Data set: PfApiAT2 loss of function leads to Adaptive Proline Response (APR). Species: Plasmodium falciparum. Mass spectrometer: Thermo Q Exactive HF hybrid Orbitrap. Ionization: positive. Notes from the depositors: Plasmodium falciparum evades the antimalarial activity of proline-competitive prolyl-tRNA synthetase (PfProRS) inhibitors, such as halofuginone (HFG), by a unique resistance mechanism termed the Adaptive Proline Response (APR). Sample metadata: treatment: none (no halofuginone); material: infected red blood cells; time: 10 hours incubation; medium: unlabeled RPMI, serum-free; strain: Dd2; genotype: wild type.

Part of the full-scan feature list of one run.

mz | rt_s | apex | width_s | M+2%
172.169 | 124 | 3.6e5 | 3 | -
183.138 | 124 | 3.6e5 | 3 | -
597.488 | 124 | 3.5e5 | 2 | -
147.117 | 124 | 3.5e5 | 3 | -
85.065 | 124 | 3.5e5 | 3 | -
387.303 | 124 | 3.4e5 | 2 | -
331.128 | 124 | 3.2e5 | 3 | -
135.117 | 124 | 3.1e5 | 3 | -
437.373 | 124 | 3.1e5 | 2 | -
239.200 | 124 | 3.0e5 | 2 | -
540.446 | 124 | 3.0e5 | 2 | -
249.148 | 124 | 2.8e5 | 3 | -
382.294 | 124 | 2.8e5 | 2 | -
245.138 | 124 | 2.8e5 | 2 | -
533.280 | 124 | 2.8e5 | 2 | -
502.374 | 124 | 2.7e5 | 2 | -
401.341 | 124 | 8.7e5 | 3 | -
227.212 | 124 | 5.7e5 | 2 | -
186.149 | 124 | 5.4e5 | 2 | -
397.382 | 124 | 4.8e5 | 2 | -
181.159 | 124 | 4.3e5 | 2 | -
424.232 | 124 | 3.4e5 | 2 | -
210.185 | 124 | 3.2e5 | 2 | -
403.357 | 124 | 3.1e5 | 2 | -
216.195 | 124 | 2.7e6 | 2 | -
385.346 | 124 | 1.3e6 | 2 | -
599.503 | 124 | 9.6e5 | 2 | -
207.159 | 124 | 7.3e5 | 3 | -
337.273 | 124 | 6.5e5 | 10 | -
111.081 | 124 | 5.6e5 | 7 | -
625.518 | 124 | 5.4e5 | 2 | -
170.117 | 124 | 5.1e5 | 3 | -
575.503 | 124 | 5.0e5 | 3 | -
176.151 | 124 | 4.7e5 | 2 | -
229.143 | 124 | 4.2e5 | 2 | -
230.175 | 124 | 3.9e5 | 2 | -
700.571 | 124 | 3.7e5 | 2 | -
394.222 | 124 | 3.5e5 | 2 | -
517.367 | 124 | 3.2e5 | 2 | -
89.060 | 124 | 2.9e5 | 3 | -
149.132 | 124 | 2.8e5 | 3 | -
130.159 | 125 | 2.0e6 | 2 | -
612.555 | 125 | 1.9e6 | 17 | 10
313.273 | 125 | 1.8e6 | 11 | -
603.534 | 125 | 1.6e6 | 3 | -
369.351 | 125 | 1.5e6 | 4 | -
601.519 | 125 | 1.3e6 | 3 | -
118.065 | 125 | 9.6e5 | 10 | -
577.518 | 125 | 9.4e5 | 7 | -
341.304 | 125 | 7.7e5 | 12 | -
637.559 | 125 | 6.7e5 | 13 | -
662.571 | 125 | 4.8e5 | 13 | -
760.583 | 125 | 4.3e5 | 2 | -
641.590 | 125 | 4.2e5 | 15 | -
184.073 | 125 | 4.2e5 | 1 | -
186.212 | 125 | 3.8e5 | 1 | -
616.176 | 125 | 3.0e5 | 1 | -
186.229 | 125 | 3.0e5 | 4 | -
550.628 | 125 | 2.9e5 | 7 | -
638.571 | 125 | 2.6e6 | 15 | -
230.140 | 125 | 9.4e5 | 13 | -
605.550 | 125 | 3.0e5 | 8 | -
627.534 | 125 | 2.8e5 | 2 | -
640.586 | 125 | 9.9e5 | 8 | -
658.539 | 125 | 3.4e5 | 8 | -
186.213 | 125 | 3.1e5 | 3 | -
686.570 | 125 | 2.8e5 | 8 | -
660.555 | 126 | 8.2e5 | 7 | -
214.079 | 126 | 2.9e5 | 17 | -
130.159 | 126 | 1.8e6 | 3 | -
636.555 | 126 | 1.5e6 | 6 | -
146.081 | 126 | 2.9e5 | 16 | -
632.523 | 126 | 2.8e5 | 8 | -
634.539 | 126 | 9.3e5 | 12 | -
610.539 | 126 | 7.4e5 | 16 | -
83.060 | 127 | 3.1e5 | 7 | -
214.081 | 127 | 2.9e5 | 11 | -
160.023 | 127 | 2.7e5 | 12 | -
184.073 | 127 | 5.0e5 | 1 | -
147.076 | 127 | 2.7e5 | 12 | -
108.081 | 129 | 5.0e5 | 4 | -
80.948 | 129 | 4.2e5 | 12 | -
130.159 | 130 | 1.9e6 | 3 | -
338.050 | 130 | 5.2e5 | 7 | -
211.063 | 130 | 5.1e5 | 4 | -
188.228 | 130 | 6.7e5 | 7 | -
340.046 | 130 | 3.6e5 | 6 | -
284.331 | 131 | 1.2e6 | 8 | -
203.220 | 131 | 4.3e5 | 8 | -
187.218 | 131 | 3.4e5 | 4 | -
446.053 | 131 | 3.1e5 | 5 | -
616.175 | 131 | 2.6e5 | 3 | -
74.096 | 131 | 6.0e5 | 2 | -
462.349 | 133 | 3.8e5 | 16 | -
118.065 | 134 | 5.9e5 | 11 | -
110.020 | 135 | 8.6e5 | 1 | -
74.096 | 136 | 1.0e6 | 6 | -
130.159 | 138 | 7.1e5 | 5 | -
487.297 | 140 | 1.2e6 | 8 | 7
125.090 | 140 | 4.0e5 | 79 | -
504.323 | 141 | 2.3e6 | 8 | 6
532.355 | 141 | 4.9e5 | 6 | -
74.096 | 142 | 1.0e6 | 10 | -
336.326 | 142 | 3.7e5 | 11 | -
158.154 | 142 | 3.5e5 | 20 | -
256.227 | 143 | 5.2e5 | 6 | -
123.081 | 143 | 5.1e5 | 38 | -
315.133 | 143 | 4.4e5 | 8 | -
185.115 | 144 | 3.1e5 | 1 | -
86.096 | 144 | 2.8e5 | 1 | -
250.177 | 144 | 5.0e5 | 4 | -
211.169 | 145 | 1.9e6 | 5 | -
193.159 | 145 | 1.7e6 | 4 | -
175.148 | 145 | 8.4e5 | 5 | -
328.320 | 145 | 4.6e5 | 3 | -
109.101 | 145 | 3.1e5 | 20 | -
161.132 | 145 | 2.9e5 | 5 | -
197.153 | 146 | 6.4e5 | 4 | -
300.289 | 146 | 4.1e5 | 3 | -
244.190 | 146 | 2.4e6 | 4 | -
179.143 | 146 | 5.0e5 | 5 | -
200.164 | 147 | 7.4e5 | 6 | -
301.118 | 147 | 1.3e6 | 13 | -
130.159 | 148 | 7.7e5 | 9 | -
74.096 | 148 | 7.5e5 | 1 | -
207.159 | 148 | 6.5e5 | 7 | -
333.144 | 148 | 6.3e5 | 10 | -
212.164 | 148 | 6.0e5 | 8 | -
186.149 | 148 | 2.7e5 | 9 | -
242.211 | 149 | 3.9e5 | 11 | -
198.149 | 150 | 3.1e5 | 9 | -
212.092 | 151 | 2.8e5 | 14 | -
130.159 | 152 | 7.4e5 | 2 | -
172.133 | 152 | 8.4e5 | 14 | -
74.096 | 152 | 7.8e5 | 10 | -
98.512 | 153 | 2.8e5 | 5 | -
155.106 | 154 | 5.1e5 | 18 | -
130.159 | 155 | 7.7e5 | 3 | -
361.139 | 155 | 6.0e5 | 21 | -
570.170 | 156 | 3.0e5 | 10 | -
130.159 | 157 | 8.3e5 | 7 | -
74.096 | 159 | 6.8e5 | 3 | -
216.195 | 160 | 1.5e6 | 13 | -
265.003 | 160 | 1.1e6 | 44 | -
127.050 | 160 | 9.8e5 | 9 | -
630.191 | 160 | 6.9e5 | 10 | 13
118.065 | 160 | 5.7e5 | 26 | -
170.117 | 160 | 4.8e5 | 16 | -
683.194 | 161 | 2.9e5 | 10 | -
74.096 | 163 | 8.0e5 | 3 | -
113.035 | 163 | 8.4e5 | 6 | -
130.159 | 164 | 9.0e5 | 3 | -
251.185 | 164 | 5.1e5 | 17 | -
127.050 | 164 | 1.3e6 | 4 | -
113.035 | 166 | 1.0e6 | 3 | -
74.096 | 167 | 7.0e5 | 4 | -
113.035 | 167 | 1.0e6 | 2 | -
108.081 | 167 | 8.0e5 | 17 | -
127.050 | 167 | 2.0e6 | 3 | -
192.051 | 167 | 5.3e5 | 5 | -
108.081 | 168 | 7.8e5 | 3 | -
74.096 | 168 | 6.3e5 | 2 | -
632.170 | 169 | 2.2e6 | 27 | -
666.130 | 169 | 3.0e5 | 3 | -
74.351 | 169 | 8.6e5 | 3 | -
74.351 | 169 | 4.5e5 | 2 | -
172.956 | 169 | 2.7e5 | 1 | -
98.512 | 169 | 2.7e5 | 2 | -
697.209 | 170 | 8.3e5 | 4 | -
74.463 | 170 | 4.4e5 | 2 | -
123.081 | 170 | 2.8e5 | 2 | -
616.217 | 170 | 2.7e5 | 2 | -
74.352 | 171 | 1.7e6 | 2 | -
74.463 | 171 | 6.3e5 | 1 | -
668.187 | 171 | 8.9e5 | 22 | -
74.574 | 171 | 4.6e5 | 1 | -
658.205 | 171 | 2.9e5 | 13 | -
616.228 | 172 | 4.7e5 | 26 | -
72.460 | 172 | 4.3e5 | 3 | -
74.352 | 172 | 1.7e6 | 4 | -
74.463 | 172 | 6.0e5 | 2 | -
72.460 | 173 | 4.3e5 | 2 | -
690.106 | 175 | 5.2e5 | 3 | 44
667.183 | 176 | 2.3e6 | 22 | -
72.460 | 176 | 4.2e5 | 2 | -
651.143 | 176 | 1.6e6 | 26 | -
657.202 | 176 | 6.7e5 | 14 | -
650.157 | 176 | 6.5e5 | 21 | -
656.156 | 176 | 2.9e5 | 22 | -
615.183 | 177 | 2.1e6 | 21 | -
619.184 | 177 | 1.1e6 | 21 | -
616.123 | 177 | 7.0e5 | 17 | -
74.463 | 177 | 5.8e5 | 8 | -
74.574 | 177 | 4.5e5 | 13 | -
648.166 | 177 | 2.6e5 | 16 | -
665.168 | 178 | 4.0e5 | 16 | -
611.248 | 178 | 3.4e5 | 17 | -
74.096 | 178 | 2.7e5 | 5 | -
74.352 | 179 | 1.3e6 | 1 | -
684.140 | 181 | 3.2e5 | 17 | -
673.181 | 181 | 9.9e5 | 23 | -
72.460 | 181 | 4.1e5 | 1 | -
123.081 | 181 | 3.4e5 | 21 | -
72.460 | 183 | 4.1e5 | 3 | -
74.351 | 183 | 5.0e5 | 2 | -
74.096 | 183 | 3.2e5 | 3 | -
74.352 | 184 | 1.5e6 | 5 | -
74.463 | 184 | 5.5e5 | 2 | -
668.146 | 184 | 1.4e6 | 25 | 24
74.574 | 184 | 4.1e5 | 10 | -
700.136 | 184 | 3.0e5 | 16 | -
616.156 | 184 | 9.6e5 | 2 | -
113.035 | 185 | 4.9e5 | 2 | -
74.096 | 185 | 4.6e5 | 2 | -
74.463 | 186 | 4.9e5 | 6 | -
698.212 | 186 | 3.3e5 | 16 | -
699.206 | 186 | 3.1e5 | 16 | -
113.035 | 186 | 7.7e5 | 1 | -
616.217 | 187 | 3.3e5 | 7 | -
113.035 | 188 | 1.5e6 | 1 | -
633.174 | 188 | 9.5e5 | 27 | -
685.172 | 188 | 7.1e5 | 16 | -
74.096 | 188 | 4.3e5 | 2 | -
631.161 | 188 | 3.6e5 | 18 | -
705.136 | 188 | 2.7e5 | 10 | -
74.352 | 189 | 1.2e6 | 3 | -
674.133 | 189 | 1.1e6 | 14 | -
676.131 | 189 | 3.8e5 | 13 | -
703.139 | 190 | 4.2e5 | 12 | -
72.460 | 190 | 2.8e5 | 1 | -
127.050 | 190 | 7.4e5 | 5 | -
74.096 | 190 | 5.1e5 | 3 | -
108.081 | 190 | 8.7e5 | 10 | -
667.139 | 191 | 9.5e5 | 25 | -
267.097 | 191 | 6.2e5 | 11 | -
650.135 | 191 | 5.6e5 | 9 | -
120.045 | 191 | 3.9e5 | 12 | -
127.050 | 192 | 6.7e5 | 3 | -
184.986 | 192 | 3.7e5 | 4 | -
98.512 | 192 | 3.6e5 | 2 | -
74.096 | 193 | 5.5e5 | 3 | -
192.051 | 194 | 1.5e6 | 13 | -
108.081 | 194 | 1.1e6 | 4 | -
186.230 | 194 | 2.9e5 | 4 | -
130.159 | 194 | 9.0e5 | 5 | -
186.213 | 194 | 3.0e5 | 9 | -
666.130 | 195 | 3.7e5 | 28 | -
118.065 | 196 | 5.5e5 | 9 | -
108.081 | 197 | 1.3e6 | 4 | -
74.352 | 197 | 3.6e5 | 6 | -
130.159 | 198 | 1.1e6 | 3 | -
186.213 | 198 | 3.3e5 | 10 | -
186.228 | 199 | 2.8e5 | 5 | -
74.096 | 199 | 6.0e5 | 5 | -
114.038 | 199 | 3.1e5 | 12 | -
108.081 | 199 | 1.2e6 | 2 | -
220.118 | 200 | 8.2e5 | 14 | -
130.159 | 201 | 1.1e6 | 4 | -
152.070 | 201 | 2.8e5 | 22 | -
245.076 | 202 | 8.9e5 | 13 | -
186.230 | 202 | 3.0e5 | 8 | -
130.159 | 203 | 1.2e6 | 3 | -
347.123 | 203 | 1.2e6 | 15 | -
356.066 | 203 | 8.7e5 | 20 | -
118.065 | 203 | 6.7e5 | 9 | -
186.213 | 203 | 3.8e5 | 11 | -
212.164 | 205 | 9.0e5 | 22 | -
74.096 | 205 | 6.3e5 | 2 | -
144.065 | 206 | 4.5e5 | 4 | -
170.081 | 206 | 3.0e5 | 20 | -
114.092 | 207 | 1.4e6 | 4 | -
130.159 | 208 | 1.3e6 | 3 | -
685.173 | 208 | 9.0e5 | 14 | 37
186.213 | 208 | 4.1e5 | 9 | -
123.081 | 209 | 4.7e5 | 17 | -
186.230 | 209 | 3.3e5 | 9 | -
74.096 | 210 | 7.8e5 | 5 | -
123.081 | 210 | 4.2e5 | 16 | -
86.096 | 210 | 2.7e5 | 3 | -
114.092 | 211 | 1.7e6 | 4 | -
185.115 | 211 | 2.8e5 | 1 | -
186.213 | 212 | 3.7e5 | 4 | -
208.064 | 212 | 1.2e6 | 15 | -
144.065 | 212 | 6.5e5 | 12 | -
108.081 | 213 | 1.7e6 | 9 | -
250.987 | 213 | 2.1e6 | 61 | -
114.092 | 213 | 1.7e6 | 4 | -
74.096 | 213 | 5.7e5 | 1 | -
186.230 | 213 | 3.6e5 | 8 | -
108.081 | 215 | 1.8e6 | 2 | -
186.231 | 215 | 4.2e5 | 2 | -
274.176 | 215 | 3.6e5 | 25 | -
113.035 | 215 | 7.5e5 | 15 | -
186.214 | 215 | 4.2e5 | 1 | -
74.096 | 217 | 6.4e5 | 3 | -
138.055 | 217 | 3.8e5 | 21 | -
124.087 | 218 | 1.9e6 | 5 | -
186.213 | 218 | 5.2e5 | 8 | -
108.081 | 218 | 1.9e6 | 2 | -
130.159 | 218 | 1.7e6 | 2 | -
339.288 | 218 | 3.9e5 | 2 | -
638.571 | 218 | 3.3e5 | 1 | -
108.081 | 219 | 2.1e6 | 2 | -
114.092 | 220 | 1.3e6 | 5 | -
186.230 | 220 | 4.2e5 | 8 | -
678.175 | 220 | 2.8e6 | 11 | -
731.179 | 220 | 1.5e6 | 13 | -
124.087 | 221 | 2.8e6 | 3 | -
74.096 | 221 | 6.5e5 | 8 | -
186.213 | 221 | 5.8e5 | 9 | -
186.215 | 221 | 5.5e5 | 5 | -
680.181 | 221 | 3.0e5 | 11 | -
187.218 | 221 | 2.8e5 | 2 | -
714.152 | 222 | 3.9e5 | 10 | -
108.081 | 222 | 2.1e6 | 2 | -
732.182 | 222 | 6.3e5 | 12 | -
733.177 | 222 | 5.2e5 | 13 | -
123.056 | 224 | 2.2e6 | 2 | -
124.039 | 224 | 2.1e6 | 2 | -
651.144 | 224 | 1.1e6 | 1 | -
186.230 | 224 | 5.3e5 | 3 | -
100.076 | 225 | 3.4e5 | 24 | -
187.218 | 225 | 2.8e5 | 2 | -
187.218 | 226 | 3.1e5 | 2 | -
108.081 | 226 | 2.4e6 | 5 | -
186.218 | 226 | 1.5e6 | 3 | -
265.003 | 226 | 8.9e5 | 53 | -
186.230 | 226 | 6.0e5 | 1 | -
123.081 | 226 | 3.7e5 | 27 | -
124.039 | 229 | 2.5e6 | 7 | -
170.081 | 229 | 6.5e5 | 15 | -
187.218 | 229 | 3.4e5 | 2 | -
347.123 | 229 | 3.1e5 | 21 | -
74.096 | 229 | 6.6e5 | 3 | -
80.948 | 230 | 3.1e5 | 37 | -
108.081 | 231 | 2.7e6 | 7 | -
186.213 | 231 | 8.2e5 | 10 | -
153.040 | 231 | 3.8e5 | 20 | -
187.218 | 231 | 3.5e5 | 3 | -
74.096 | 233 | 6.1e5 | 4 | -
719.197 | 234 | 5.6e5 | 10 | -
187.218 | 234 | 3.3e5 | 2 | -
80.049 | 234 | 1.6e6 | 5 | -
74.096 | 236 | 5.5e5 | 3 | -
670.182 | 236 | 3.4e5 | 2 | -
652.153 | 236 | 3.2e5 | 3 | -
618.181 | 236 | 2.7e5 | 3 | -
718.203 | 236 | 5.9e5 | 10 | -
700.172 | 236 | 4.9e5 | 9 | -
187.218 | 236 | 3.4e5 | 1 | -
662.201 | 236 | 2.9e5 | 9 | -
187.218 | 237 | 3.5e5 | 2 | -
717.199 | 237 | 1.5e6 | 9 | -
666.203 | 237 | 4.3e5 | 9 | -
86.097 | 237 | 2.7e5 | 1 | -
186.214 | 238 | 7.9e5 | 17 | -
655.135 | 238 | 3.3e5 | 9 | -
699.164 | 238 | 2.7e5 | 10 | -
618.154 | 239 | 1.3e6 | 12 | -
194.067 | 239 | 9.2e5 | 19 | -
651.144 | 239 | 3.9e5 | 2 | -
652.152 | 239 | 3.4e5 | 2 | -
89.060 | 240 | 3.0e5 | 18 | -
187.218 | 240 | 3.9e5 | 3 | -
671.155 | 240 | 3.0e5 | 10 | -
654.131 | 241 | 7.5e5 | 11 | -
619.158 | 241 | 5.2e5 | 10 | -
83.060 | 242 | 3.1e5 | 7 | -
151.096 | 243 | 1.3e6 | 16 | -
186.230 | 243 | 9.9e5 | 18 | -
186.214 | 243 | 8.1e5 | 12 | -
187.218 | 243 | 4.6e5 | 2 | -
186.214 | 245 | 9.0e5 | 6 | -
338.341 | 245 | 8.9e5 | 2 | -
651.144 | 245 | 5.3e5 | 1 | -
339.288 | 245 | 3.2e5 | 3 | -
671.179 | 245 | 4.2e5 | 1 | -
638.570 | 245 | 2.9e5 | 2 | -
187.218 | 246 | 4.6e5 | 3 | -
139.050 | 246 | 2.2e6 | 11 | -
121.040 | 246 | 1.9e6 | 2 | -
80.948 | 246 | 3.8e5 | 28 | -
186.229 | 247 | 9.0e5 | 13 | -
187.218 | 247 | 4.5e5 | 2 | -
186.214 | 249 | 9.7e5 | 5 | -
121.040 | 249 | 1.9e6 | 3 | -
186.207 | 249 | 2.9e5 | 7 | -
83.576 | 249 | 2.8e5 | 23 | -
83.060 | 250 | 3.0e5 | 6 | -
650.181 | 252 | 2.6e6 | 5 | 8
121.040 | 252 | 1.5e6 | 4 | -
186.213 | 252 | 1.2e6 | 11 | -
703.184 | 252 | 8.2e5 | 6 | 36
214.180 | 252 | 3.7e5 | 14 | -
83.576 | 252 | 3.0e5 | 3 | -
686.157 | 252 | 2.7e5 | 6 | 61
74.096 | 252 | 5.6e5 | 4 | -
187.218 | 253 | 5.4e5 | 5 | -
146.980 | 255 | 2.8e5 | 7 | -
651.144 | 255 | 7.5e5 | 7 | -
